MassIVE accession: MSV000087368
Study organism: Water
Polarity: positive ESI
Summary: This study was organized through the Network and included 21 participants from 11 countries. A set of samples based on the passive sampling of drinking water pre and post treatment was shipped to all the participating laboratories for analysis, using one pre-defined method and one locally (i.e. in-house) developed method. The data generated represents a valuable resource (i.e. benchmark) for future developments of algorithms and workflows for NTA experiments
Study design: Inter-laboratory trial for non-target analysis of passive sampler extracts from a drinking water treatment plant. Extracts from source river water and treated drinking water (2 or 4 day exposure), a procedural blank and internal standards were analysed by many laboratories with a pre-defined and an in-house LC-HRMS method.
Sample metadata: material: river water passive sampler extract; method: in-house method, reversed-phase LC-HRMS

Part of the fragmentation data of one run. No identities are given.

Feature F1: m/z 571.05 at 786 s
453.2007 [79], 469.1762 [248], 470.1742 [90], 471.1671 [81], 519.1658 [79], 521.2535 [72], 523.1688 [72], 523.2299 [70], 533.1609 [333], 534.1436 [77], 534.1631 [100], 535.1532 [68], 537.3053 [166], 537.3248 [82], 539.1683 [999], 540.1696 [227], 541.1816 [119], 549.1304 [95], 551.1292 [100], 555.1376 [173], 556.1502 [71], 557.1538 [69]

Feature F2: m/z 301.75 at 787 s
132.0632 [361], 153.0677 [259], 160.0693 [247], 181.0659 [260], 181.0735 [491], 195.0876 [999], 195.0954 [819], 196.0909 [247], 196.0948 [254], 224.0979 [271], 255.1319 [291], 255.1364 [347], 256.1330 [299], 256.1397 [336], 256.1465 [700], 270.1165 [253], 283.1048 [445], 283.1166 [234], 290.1710 [255], 298.1093 [297], 298.1165 [253], 298.1238 [251]

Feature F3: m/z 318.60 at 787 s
121.0622 [307], 130.0847 [992], 131.0825 [282], 163.0852 [232], 171.0103 [476], 174.0770 [249], 181.0962 [413], 189.0137 [340], 189.0215 [239], 205.0132 [249], 209.0897 [312], 211.1206 [546], 230.1361 [643], 247.0546 [304], 261.0409 [428], 263.0635 [410], 313.1930 [999], 314.1801 [342], 315.1314 [229], 316.1490 [294], 316.1715 [885]

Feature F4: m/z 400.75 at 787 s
89.0528 [270], 89.0581 [991], 133.0800 [618], 133.0832 [999], 137.0594 [306], 177.1094 [514], 374.1618 [268], 374.1862 [245], 378.1971 [251], 384.1256 [269], 384.1367 [305], 385.1664 [304], 386.1672 [277], 389.1830 [243], 389.1913 [362], 390.1834 [319], 390.1945 [253], 391.1546 [308], 391.1657 [285], 391.1713 [327], 392.1576 [290], 395.1687 [259]

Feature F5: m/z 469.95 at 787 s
89.0594 [48], 133.0865 [68], 435.2144 [37], 437.2346 [999], 438.2392 [183], 453.2215 [84], 467.2440 [419], 468.2459 [78]

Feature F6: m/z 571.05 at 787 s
453.1976 [63], 469.1699 [229], 470.1740 [73], 471.1669 [60], 514.2161 [39], 533.1542 [262], 534.1629 [68], 535.1497 [39], 537.3018 [68], 539.1746 [999], 539.2040 [93], 540.1791 [199], 541.1748 [64], 548.1306 [38], 549.1269 [74], 551.1257 [37], 555.1406 [100], 555.1539 [104], 556.1632 [34]

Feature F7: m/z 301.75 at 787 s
109.0641 [316], 119.0839 [342], 120.0803 [370], 159.0797 [356], 171.0801 [323], 181.0641 [313], 181.0735 [351], 185.0739 [436], 195.0895 [999], 195.0954 [646], 196.0928 [322], 209.0978 [298], 220.1039 [270], 229.1192 [293], 250.1002 [284], 256.1397 [426], 258.1140 [346], 279.1245 [335], 283.1071 [609], 298.1141 [293], 298.1189 [325], 300.1245 [372]

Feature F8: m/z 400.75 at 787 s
89.0594 [999], 133.0848 [957], 133.0913 [242], 177.1075 [300], 177.1131 [260], 177.1168 [222], 374.1537 [243], 377.1222 [208], 377.1958 [154], 380.1518 [150], 382.1773 [196], 387.1583 [151], 388.1755 [160], 389.1774 [164], 389.1940 [170], 391.1407 [175], 391.1685 [177], 392.1743 [158], 392.1854 [238], 392.1938 [272], 392.2021 [221], 396.1656 [176]

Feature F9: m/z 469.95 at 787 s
133.0848 [42], 437.2346 [999], 438.2362 [163], 453.2125 [72], 453.2364 [43], 467.2440 [126], 468.2520 [31]

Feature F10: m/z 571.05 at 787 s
453.1976 [53], 468.1730 [35], 469.1699 [241], 470.1740 [65], 471.1699 [54], 523.1911 [32], 533.1542 [315], 534.1596 [70], 535.1692 [32], 537.3018 [38], 539.1420 [33], 539.1746 [999], 539.2040 [65], 540.1726 [153], 541.1683 [80], 542.1779 [34], 549.1302 [95], 550.1308 [31], 551.1389 [66], 555.1473 [106], 556.1632 [32]

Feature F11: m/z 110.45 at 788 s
51.0217 [71], 53.0367 [62], 53.9392 [50], 55.9339 [999], 56.9411 [187], 57.9338 [224], 58.0642 [673], 59.0720 [237], 59.9297 [86], 60.9842 [54], 60.9864 [58], 62.9279 [104], 65.0379 [67], 67.9327 [56], 71.9274 [94], 72.9346 [366], 72.9370 [441], 77.0360 [153], 80.0480 [74], 80.0506 [58], 81.9369 [917], 91.0525 [66]

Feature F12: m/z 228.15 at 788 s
56.0484 [799], 77.0372 [177], 83.0590 [999], 91.0525 [37], 94.0643 [88], 104.0488 [856], 105.0522 [58], 145.0756 [38], 146.0564 [44], 159.0851 [114], 159.0886 [172], 159.0957 [87], 172.0621 [34], 173.0691 [57], 173.0746 [36], 187.0867 [86], 187.0924 [43], 204.1116 [404], 205.1117 [50], 205.1178 [38], 214.0950 [112], 214.0991 [103]

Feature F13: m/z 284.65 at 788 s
110.0575 [146], 123.0647 [511], 132.0633 [365], 160.0534 [129], 160.0569 [272], 160.0640 [115], 201.1122 [101], 229.1044 [145], 229.1086 [126], 230.1149 [999], 231.1148 [107], 231.1212 [145], 245.0990 [110], 257.0978 [178], 257.1046 [159], 258.1050 [102], 258.1118 [126], 261.0954 [548], 262.1013 [93], 275.1095 [342], 275.1141 [343], 276.1187 [107]

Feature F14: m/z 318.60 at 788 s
89.0554 [222], 89.0581 [664], 89.0607 [240], 130.0815 [446], 130.0847 [432], 137.0561 [232], 163.0780 [315], 163.0852 [267], 181.0943 [999], 182.0970 [208], 230.1362 [347], 230.1426 [255], 255.0961 [218], 304.1510 [215], 313.1856 [335], 313.1931 [248], 314.1976 [254], 316.1666 [327], 316.1716 [385], 316.1766 [558], 316.1816 [272], 316.1866 [242]

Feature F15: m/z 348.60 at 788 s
70.0655 [357], 72.0799 [357], 89.0581 [416], 107.0473 [347], 110.0928 [747], 110.0957 [785], 121.0654 [344], 137.0578 [429], 147.0421 [701], 164.0907 [501], 176.1001 [370], 176.1057 [626], 204.0996 [999], 204.1056 [569], 209.0999 [350], 329.1175 [345], 331.1275 [437], 336.1716 [346], 337.1376 [367], 337.1427 [418], 343.1289 [341], 344.1464 [413]

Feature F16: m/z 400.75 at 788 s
89.0581 [985], 89.0607 [867], 133.0833 [999], 177.1057 [208], 177.1094 [319], 177.1131 [208], 371.2267 [155], 374.1728 [146], 387.1473 [183], 388.1701 [173], 389.1637 [152], 390.2057 [149], 392.1744 [200], 392.1800 [223], 392.1883 [293], 393.1870 [152], 393.2010 [265], 393.2065 [494], 393.2121 [371], 393.2177 [289], 394.2094 [150], 394.2177 [185]

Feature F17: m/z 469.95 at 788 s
89.0581 [37], 437.2347 [999], 438.2393 [157], 453.2156 [60], 467.2471 [67]

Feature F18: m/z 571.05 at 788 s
453.2036 [56], 469.1670 [200], 470.1741 [43], 471.1731 [58], 533.1512 [328], 534.1630 [73], 535.1498 [34], 535.1661 [31], 539.1748 [999], 540.1695 [142], 541.1749 [69], 542.1748 [32], 549.1304 [83], 551.1192 [35], 553.1216 [38], 555.1474 [154]

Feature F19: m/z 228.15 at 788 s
56.0495 [905], 77.0372 [260], 79.0538 [39], 83.0590 [999], 91.0525 [49], 93.0676 [40], 94.0630 [107], 104.0488 [949], 105.0493 [53], 105.0680 [43], 145.0739 [43], 145.0790 [41], 146.0564 [51], 159.0886 [193], 173.0654 [52], 187.0828 [99], 187.0886 [82], 187.0924 [39], 189.0891 [35], 204.1116 [337], 205.1157 [42], 214.0970 [184]

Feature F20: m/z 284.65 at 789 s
105.0666 [58], 110.0560 [195], 123.0647 [730], 124.0713 [62], 132.0649 [205], 160.0569 [211], 201.1102 [75], 202.1208 [62], 229.1086 [130], 230.1170 [999], 231.1169 [110], 232.0954 [61], 233.0996 [127], 245.0990 [83], 246.1133 [86], 247.1164 [111], 257.1046 [217], 258.1118 [135], 261.0976 [820], 262.0990 [107], 275.1118 [490], 276.1163 [139]

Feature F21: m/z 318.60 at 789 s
89.0568 [365], 126.0904 [196], 130.0831 [234], 133.0849 [248], 159.0780 [176], 163.0816 [283], 163.0870 [305], 175.0769 [176], 181.0943 [999], 203.0720 [170], 230.1426 [186], 267.1116 [207], 310.1174 [288], 313.1086 [269], 313.1185 [178], 313.1608 [188], 315.1340 [243], 316.1541 [183], 316.1641 [190], 316.1716 [313], 316.1791 [258], 316.1941 [195]

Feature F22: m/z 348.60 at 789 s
72.0799 [294], 87.0439 [340], 89.0568 [999], 110.0913 [352], 110.0957 [580], 111.0435 [332], 121.0638 [298], 133.0833 [505], 133.0865 [606], 137.0594 [380], 147.0421 [552], 176.1075 [479], 204.0976 [422], 204.1036 [664], 227.1071 [375], 327.0984 [289], 333.1206 [325], 342.1388 [302], 343.1237 [293], 344.1516 [320], 346.1678 [340], 346.1730 [294]

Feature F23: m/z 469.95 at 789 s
435.2203 [62], 437.2347 [999], 438.2393 [150], 439.2391 [31], 453.2186 [90], 467.2441 [83]

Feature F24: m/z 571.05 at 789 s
453.2007 [47], 469.1700 [208], 470.1710 [54], 471.1670 [42], 471.1792 [45], 533.1577 [275], 534.1566 [85], 539.1748 [999], 540.1630 [116], 540.1760 [175], 540.2054 [46], 541.1684 [89], 541.1749 [59], 541.1848 [74], 541.1945 [42], 549.1238 [81], 549.1370 [56], 551.1357 [70], 555.1474 [136], 555.1639 [50], 555.1705 [49], 556.1534 [42]

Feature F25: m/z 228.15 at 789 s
55.0533 [51], 56.0495 [983], 77.0372 [320], 83.0590 [999], 91.0511 [54], 91.0538 [80], 94.0630 [112], 104.0474 [781], 105.0666 [59], 105.0695 [60], 121.0623 [54], 130.0639 [67], 145.0740 [59], 146.0581 [66], 146.0615 [60], 159.0887 [172], 187.0867 [103], 187.0925 [59], 189.0891 [54], 204.1117 [335], 214.0929 [202], 214.0970 [231]

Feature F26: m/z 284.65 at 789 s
110.0575 [151], 123.0647 [523], 132.0633 [235], 160.0605 [165], 201.1082 [93], 229.1066 [192], 229.1129 [94], 230.1170 [999], 231.1148 [107], 231.1191 [143], 231.1233 [94], 233.1018 [121], 245.1034 [99], 257.1024 [215], 258.1096 [129], 261.0977 [687], 262.1013 [98], 275.1095 [427], 275.1142 [421], 275.1235 [129], 276.1187 [152], 276.1257 [93]

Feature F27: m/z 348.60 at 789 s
89.0581 [999], 98.0947 [92], 100.0735 [86], 110.0958 [78], 133.0817 [552], 133.0849 [426], 145.0993 [77], 147.0404 [79], 147.0438 [85], 177.1057 [98], 177.1150 [95], 204.0996 [128], 215.1027 [88], 226.0885 [83], 265.1192 [91], 327.0908 [90], 329.1099 [82], 330.1652 [89], 330.1728 [77], 331.1327 [99], 332.1477 [91], 334.1464 [80]

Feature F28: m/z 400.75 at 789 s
89.0581 [387], 133.0849 [304], 177.1113 [78], 177.1150 [51], 371.2213 [91], 371.2267 [91], 371.2349 [75], 392.1828 [47], 392.1911 [34], 393.2066 [999], 394.2094 [150], 395.2051 [30]

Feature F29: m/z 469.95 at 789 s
87.0426 [70], 435.1852 [60], 435.2116 [93], 435.2204 [100], 435.2263 [60], 437.2054 [61], 437.2289 [750], 437.2377 [999], 438.2335 [180], 438.2423 [195], 438.2541 [61], 453.1918 [59], 453.2007 [104], 453.2067 [96], 453.2127 [119], 453.2246 [163], 454.2294 [54], 467.2320 [92], 467.2411 [125], 467.2502 [99], 468.2370 [54], 468.2522 [62]

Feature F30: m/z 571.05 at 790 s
469.1701 [177], 470.1681 [88], 471.1640 [62], 517.2451 [62], 523.1945 [127], 529.2199 [84], 533.1545 [293], 534.1566 [93], 539.1683 [999], 540.1924 [210], 541.1718 [99], 541.1913 [83], 542.1814 [64], 549.1238 [184], 555.1409 [194], 557.1538 [69], 563.2012 [67]

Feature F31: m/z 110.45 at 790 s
51.0217 [92], 53.0367 [54], 55.0533 [55], 55.9329 [999], 56.9411 [180], 57.9338 [272], 58.0643 [722], 59.0710 [235], 59.9286 [104], 60.9842 [64], 60.9864 [54], 62.9268 [108], 62.9301 [58], 65.0379 [56], 67.9339 [55], 71.9274 [80], 72.9358 [846], 77.0372 [149], 79.0538 [56], 80.0481 [70], 81.9369 [707], 91.0525 [75]

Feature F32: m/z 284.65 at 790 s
110.0575 [218], 110.0604 [144], 123.0647 [809], 132.0649 [267], 160.0552 [165], 160.0587 [268], 229.1044 [217], 230.1170 [999], 231.1148 [137], 233.1039 [125], 245.1012 [126], 245.1056 [116], 247.1165 [126], 257.1001 [214], 257.1046 [207], 258.1051 [143], 258.1096 [140], 261.0977 [688], 262.0968 [139], 275.1095 [378], 275.1142 [423], 276.1164 [155]

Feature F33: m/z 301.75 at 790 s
81.0687 [976], 119.0840 [788], 132.0617 [766], 132.0665 [999], 143.0838 [599], 145.1010 [644], 159.0798 [647], 160.0552 [690], 161.0620 [837], 161.0905 [662], 173.0709 [629], 189.0910 [667], 198.1230 [634], 198.1270 [657], 198.1310 [784], 232.0933 [672], 247.1429 [692], 255.1320 [882], 297.1309 [624], 298.1409 [642], 299.1793 [644], 300.1611 [624]

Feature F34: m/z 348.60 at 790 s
87.0413 [33], 89.0581 [999], 133.0817 [410], 133.0849 [447], 177.1076 [84], 177.1113 [98], 177.1150 [63], 332.1835 [36]

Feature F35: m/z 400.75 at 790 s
89.0581 [365], 133.0833 [265], 177.1094 [64], 371.2267 [117], 393.1843 [31], 393.2094 [999], 394.2094 [133], 394.2234 [49]

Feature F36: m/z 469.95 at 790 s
87.0439 [229], 435.2116 [313], 435.2175 [301], 437.2084 [194], 437.2143 [391], 437.2289 [903], 437.2348 [999], 438.2247 [205], 438.2364 [266], 438.2482 [240], 445.1761 [277], 445.1849 [295], 453.2037 [276], 453.2157 [295], 453.2216 [534], 453.2276 [439], 453.2336 [484], 453.2426 [222], 464.1691 [251], 467.2290 [265], 467.2381 [402], 467.2472 [470]

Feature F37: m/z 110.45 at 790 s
51.0217 [79], 53.9372 [45], 55.0523 [46], 55.9339 [999], 56.9411 [190], 57.9349 [229], 58.0642 [676], 59.0731 [209], 59.9297 [79], 60.9864 [51], 62.9268 [84], 65.0367 [71], 67.9338 [58], 71.9274 [70], 72.9358 [691], 77.0360 [167], 79.0513 [65], 79.0538 [46], 80.0468 [53], 80.0506 [47], 81.9369 [767], 91.0525 [84]

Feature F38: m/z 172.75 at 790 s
56.9411 [65], 77.0372 [146], 79.0513 [75], 91.0511 [98], 91.0538 [120], 104.0473 [70], 105.0666 [69], 105.0694 [78], 107.0458 [81], 115.0512 [83], 120.0788 [107], 131.0504 [64], 131.0585 [455], 132.0665 [299], 133.0492 [310], 135.0420 [69], 145.0723 [78], 147.0897 [999], 148.0909 [68], 160.0729 [134], 161.0460 [83], 171.0636 [71]

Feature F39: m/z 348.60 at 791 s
87.0439 [35], 89.0581 [999], 90.0598 [36], 133.0849 [502], 137.0561 [32], 167.0787 [33], 177.1094 [111], 190.0884 [33], 239.1051 [34], 241.0868 [34], 288.1086 [34], 315.1290 [33], 330.1625 [33], 331.1607 [37], 333.1385 [40], 333.1488 [39], 336.1767 [35], 342.1387 [35], 342.1465 [37], 344.1803 [35], 345.0612 [32], 346.1965 [37]

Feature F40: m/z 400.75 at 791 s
89.0581 [366], 133.0833 [314], 177.1113 [78], 371.2239 [127], 393.2093 [999], 394.2121 [146]

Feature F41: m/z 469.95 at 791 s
133.0833 [193], 435.2144 [353], 435.2232 [266], 435.2320 [216], 437.2259 [344], 437.2318 [361], 437.2376 [399], 439.1979 [222], 445.1641 [240], 445.1789 [232], 445.1848 [284], 453.2096 [206], 453.2216 [332], 453.2305 [511], 453.2365 [343], 454.1455 [196], 467.2198 [280], 467.2350 [689], 467.2501 [999], 468.2339 [272], 468.2400 [200], 468.2491 [203]

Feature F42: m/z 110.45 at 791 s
51.0217 [155], 53.0367 [73], 53.9382 [47], 55.0523 [74], 55.9329 [999], 56.9411 [220], 57.9327 [233], 58.0642 [825], 59.0731 [232], 59.9286 [79], 60.9842 [67], 62.9279 [91], 65.0379 [68], 67.0538 [49], 67.9338 [62], 71.9274 [98], 72.9370 [860], 77.0360 [296], 79.0538 [78], 80.0468 [81], 81.9356 [798], 91.0538 [81]

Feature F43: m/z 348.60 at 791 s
89.0581 [999], 133.0833 [497], 133.0865 [459], 177.1075 [107]

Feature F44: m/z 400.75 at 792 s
89.0594 [367], 133.0849 [232], 177.1094 [65], 177.1131 [59], 371.2294 [96], 393.2065 [999], 394.2093 [148]

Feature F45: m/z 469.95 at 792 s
89.0594 [175], 133.0833 [173], 365.1440 [135], 435.2027 [145], 435.2174 [141], 437.2347 [154], 437.2435 [152], 440.1516 [153], 445.1848 [183], 445.1908 [179], 453.2245 [321], 453.2365 [164], 453.2425 [189], 467.2198 [151], 467.2289 [402], 467.2380 [746], 467.2471 [999], 467.2623 [347], 468.2308 [161], 468.2369 [186], 468.2521 [221], 468.2612 [171]

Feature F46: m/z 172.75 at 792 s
56.9411 [55], 77.0372 [125], 79.0538 [49], 91.0538 [128], 104.0473 [48], 105.0666 [58], 107.0473 [53], 115.0527 [68], 115.0557 [47], 120.0757 [63], 120.0803 [73], 128.0480 [57], 131.0584 [411], 132.0665 [266], 133.0476 [44], 133.0508 [66], 133.0703 [46], 145.0722 [61], 147.0897 [999], 148.0909 [87], 148.0960 [58], 160.0747 [58]

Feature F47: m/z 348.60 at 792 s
89.0581 [999], 109.0611 [106], 133.0849 [897], 147.0761 [89], 177.1038 [99], 177.1075 [187], 177.1150 [100], 240.0699 [76], 269.1207 [78], 281.0864 [87], 285.1233 [85], 311.1169 [88], 319.1190 [84], 328.1834 [78], 329.1149 [79], 329.1455 [77], 331.1428 [87], 333.1411 [78], 334.1822 [83], 336.1896 [92], 339.1253 [78], 341.1449 [98]

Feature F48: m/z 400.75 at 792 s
89.0594 [666], 90.0625 [35], 133.0849 [468], 134.0876 [32], 177.1094 [138], 371.2239 [161], 372.2281 [36], 393.2093 [999], 394.2093 [148]

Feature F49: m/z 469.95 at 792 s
133.0849 [119], 434.2075 [110], 435.2173 [124], 437.2141 [114], 437.2318 [106], 439.1655 [99], 441.1182 [134], 445.1789 [148], 446.1866 [115], 448.2054 [112], 453.2185 [161], 453.2275 [224], 453.2394 [142], 454.1904 [110], 454.2353 [103], 467.2198 [136], 467.2379 [685], 467.2440 [999], 467.2653 [194], 468.2369 [129], 468.2430 [158], 468.2490 [180]

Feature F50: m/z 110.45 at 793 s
51.0227 [135], 53.0367 [84], 55.0533 [68], 55.9339 [999], 56.9411 [281], 57.9338 [330], 58.0642 [742], 59.0720 [282], 59.9275 [85], 60.9853 [80], 62.9279 [81], 65.0378 [84], 67.9338 [72], 71.9274 [117], 72.9358 [588], 77.0372 [292], 79.0526 [83], 80.0480 [68], 81.9356 [745], 91.0498 [71], 91.0524 [116], 91.0551 [103]

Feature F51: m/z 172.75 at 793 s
55.0533 [52], 77.0372 [146], 79.0526 [95], 91.0538 [146], 103.0530 [52], 104.0473 [61], 105.0666 [49], 107.0473 [72], 115.0512 [65], 117.0535 [49], 120.0787 [84], 120.0818 [72], 128.0464 [99], 128.0496 [91], 131.0584 [399], 132.0665 [286], 135.0420 [56], 145.0756 [67], 147.0897 [999], 148.0926 [75], 148.0960 [65], 160.0729 [61]

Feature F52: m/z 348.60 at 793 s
89.0594 [999], 119.0900 [132], 121.0622 [154], 133.0849 [543], 163.0762 [124], 177.1094 [201], 187.0770 [150], 197.0987 [139], 287.0943 [128], 318.1367 [175], 324.1343 [134], 329.1913 [142], 331.1300 [138], 331.1581 [135], 332.1732 [125], 332.1859 [135], 335.1659 [127], 336.1381 [137], 343.1626 [134], 346.1625 [129], 346.1939 [129], 346.1991 [153]

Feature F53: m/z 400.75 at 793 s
89.0581 [450], 90.0612 [39], 133.0849 [345], 134.0860 [35], 177.1075 [96], 361.0938 [39], 371.2239 [100], 371.2320 [93], 374.1999 [37], 376.1414 [39], 377.1713 [43], 381.1351 [39], 384.1532 [35], 387.1749 [50], 388.1672 [66], 393.1814 [46], 393.2065 [999], 393.2120 [955], 394.1954 [59], 394.2037 [179], 394.2177 [127], 395.2106 [35]

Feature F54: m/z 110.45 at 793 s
51.0216 [124], 53.0377 [72], 53.9382 [80], 55.0533 [62], 55.9328 [959], 56.9422 [265], 57.9338 [325], 58.0642 [999], 59.0720 [315], 59.9286 [125], 60.9841 [66], 62.9278 [110], 65.0378 [130], 67.0527 [60], 71.9274 [120], 72.9358 [525], 77.0360 [249], 77.0384 [312], 79.9400 [64], 80.0480 [74], 81.9368 [946], 91.0524 [160]

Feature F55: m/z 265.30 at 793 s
105.0694 [642], 109.0611 [434], 119.0471 [622], 121.0638 [452], 129.0667 [454], 147.0403 [999], 147.0437 [824], 147.0795 [533], 155.0839 [463], 156.1311 [567], 156.1364 [860], 157.0974 [424], 160.0728 [458], 185.0949 [464], 187.0770 [471], 211.1124 [518], 215.1026 [534], 215.1067 [443], 230.0807 [473], 255.1116 [489], 258.1140 [736], 260.1637 [535]

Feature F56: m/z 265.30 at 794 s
70.0631 [334], 105.0665 [421], 117.0687 [359], 119.0456 [326], 121.0607 [412], 131.0841 [345], 136.0733 [364], 147.0403 [481], 147.0454 [457], 147.0505 [379], 150.0913 [320], 156.1329 [669], 156.1381 [999], 156.1452 [306], 175.0861 [303], 179.0840 [337], 190.0845 [356], 215.0697 [300], 215.1047 [359], 255.1072 [347], 255.1161 [368], 262.1716 [340]

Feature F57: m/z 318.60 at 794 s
91.0511 [48], 93.0662 [109], 93.0689 [51], 96.0792 [60], 103.0501 [61], 103.0530 [78], 109.0626 [42], 121.0622 [999], 122.0621 [50], 122.0652 [97], 146.0597 [40], 178.0860 [102], 181.0961 [57], 188.0711 [42], 196.0948 [538], 197.0967 [69], 197.1026 [45], 209.0978 [55], 315.1737 [40], 316.1365 [56], 316.1565 [402], 316.1640 [149]

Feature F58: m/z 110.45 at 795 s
51.0216 [112], 51.0236 [83], 55.0523 [62], 55.9339 [999], 56.9400 [159], 56.9422 [163], 57.9349 [212], 58.0642 [971], 59.0720 [283], 59.9286 [73], 60.9852 [58], 62.9278 [75], 65.0378 [117], 67.0526 [58], 67.9338 [55], 71.9262 [64], 71.9286 [68], 72.9358 [941], 77.0372 [186], 80.0493 [79], 81.9356 [715], 91.0537 [136]

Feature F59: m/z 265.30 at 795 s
91.0511 [264], 105.0680 [370], 105.0708 [309], 129.0667 [272], 131.0841 [248], 136.0684 [299], 136.0750 [415], 146.0563 [248], 147.0420 [470], 156.1364 [999], 165.0650 [239], 173.0911 [250], 175.0750 [273], 176.0832 [274], 188.0710 [309], 205.0654 [308], 205.0714 [246], 215.0758 [313], 255.1071 [260], 255.1139 [238], 258.1162 [241], 261.1565 [288]

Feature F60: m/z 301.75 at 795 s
55.0169 [259], 60.0558 [451], 93.0689 [385], 105.0694 [438], 107.0821 [361], 111.0775 [415], 119.0854 [265], 121.0638 [298], 132.0632 [266], 135.0795 [294], 145.0992 [302], 178.0841 [452], 196.0928 [685], 205.0996 [322], 216.1024 [253], 235.1294 [552], 255.1206 [358], 256.1487 [261], 294.1808 [618], 296.1514 [999], 297.1549 [279]

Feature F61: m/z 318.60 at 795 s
91.0537 [45], 93.0689 [59], 103.0516 [74], 121.0638 [999], 122.0652 [74], 178.0822 [54], 178.0859 [74], 196.0948 [598], 197.0947 [43], 197.1006 [51], 316.1515 [384]

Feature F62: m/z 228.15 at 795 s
55.0523 [358], 56.0484 [454], 67.0538 [422], 77.0384 [644], 79.0513 [567], 91.0524 [999], 93.0648 [367], 93.0675 [587], 93.0702 [390], 104.0473 [503], 105.0680 [716], 115.0511 [487], 117.0687 [401], 119.0839 [383], 121.0607 [495], 121.0638 [468], 129.0651 [380], 129.0683 [425], 143.0871 [472], 159.0885 [516], 159.0921 [436], 183.0891 [435]

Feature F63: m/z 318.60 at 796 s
93.0675 [51], 103.0516 [53], 103.0544 [44], 121.0638 [999], 122.0652 [70], 178.0822 [68], 178.0859 [63], 196.0967 [479], 197.0947 [45], 197.1006 [47], 316.1540 [362]
